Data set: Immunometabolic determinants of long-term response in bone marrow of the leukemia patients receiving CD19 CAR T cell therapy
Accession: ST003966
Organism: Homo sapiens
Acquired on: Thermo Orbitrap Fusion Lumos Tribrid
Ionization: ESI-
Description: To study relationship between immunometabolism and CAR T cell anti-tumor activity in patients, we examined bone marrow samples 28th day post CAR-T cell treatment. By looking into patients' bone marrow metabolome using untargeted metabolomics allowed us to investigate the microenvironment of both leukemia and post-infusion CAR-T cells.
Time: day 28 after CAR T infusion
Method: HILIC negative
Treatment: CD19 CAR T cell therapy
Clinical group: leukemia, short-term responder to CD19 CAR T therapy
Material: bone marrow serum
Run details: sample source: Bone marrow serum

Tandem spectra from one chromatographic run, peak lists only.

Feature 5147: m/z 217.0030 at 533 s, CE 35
pico m/z 59.0134, int. 100
pico m/z 61.9879, int. 3
pico m/z 174.9919, int. 6

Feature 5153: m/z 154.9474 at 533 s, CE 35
pico m/z 59.0134, int. 100
pico m/z 93.0453, int. 3

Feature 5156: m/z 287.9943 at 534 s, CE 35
pico m/z 59.0134, int. 100
pico m/z 68.9954, int. 3
pico m/z 112.9851, int. 4
pico m/z 143.9513, int. 4

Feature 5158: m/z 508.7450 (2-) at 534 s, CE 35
pico m/z 96.0086, int. 29
pico m/z 113.0351, int. 24
pico m/z 131.0820, int. 16
pico m/z 173.1037, int. 12
pico m/z 276.6298, int. 10
pico m/z 491.2250, int. 40
pico m/z 491.7267, int. 15
pico m/z 499.7383, int. 80
pico m/z 500.2391, int. 28
pico m/z 508.7434, int. 100

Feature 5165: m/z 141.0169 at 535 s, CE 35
pico m/z 59.0134, int. 100

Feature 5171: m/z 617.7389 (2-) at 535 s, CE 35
pico m/z 127.0510, int. 5
pico m/z 164.0714, int. 5
pico m/z 184.0724, int. 6
pico m/z 265.1299, int. 19
pico m/z 283.1403, int. 29
pico m/z 397.1832, int. 12
pico m/z 479.1924, int. 12
pico m/z 608.7307, int. 24
pico m/z 609.2291, int. 9
pico m/z 617.7354, int. 100

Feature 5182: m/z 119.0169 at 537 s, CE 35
pico m/z 59.0134, int. 100

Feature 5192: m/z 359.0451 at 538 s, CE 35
pico m/z 100.0399, int. 17
pico m/z 168.0271, int. 100
pico m/z 359.0437, int. 8

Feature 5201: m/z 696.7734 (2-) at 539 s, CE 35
pico m/z 167.0460, int. 5
pico m/z 184.0726, int. 6
pico m/z 265.1302, int. 22
pico m/z 283.1407, int. 33
pico m/z 397.1838, int. 14
pico m/z 607.2523, int. 15
pico m/z 637.2626, int. 6
pico m/z 687.7665, int. 20
pico m/z 688.2669, int. 16
pico m/z 696.7712, int. 100

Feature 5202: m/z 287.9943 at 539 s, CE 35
pico m/z 59.0134, int. 100
pico m/z 143.9513, int. 4

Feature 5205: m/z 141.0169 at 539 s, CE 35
pico m/z 59.0134, int. 100

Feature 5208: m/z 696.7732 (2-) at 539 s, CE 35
pico m/z 184.0723, int. 24
pico m/z 265.1300, int. 62
pico m/z 283.1405, int. 100
pico m/z 284.1437, int. 27
pico m/z 397.1837, int. 35
pico m/z 607.2523, int. 31
pico m/z 608.2549, int. 35
pico m/z 688.2676, int. 69
pico m/z 688.7679, int. 45
pico m/z 698.2755, int. 49
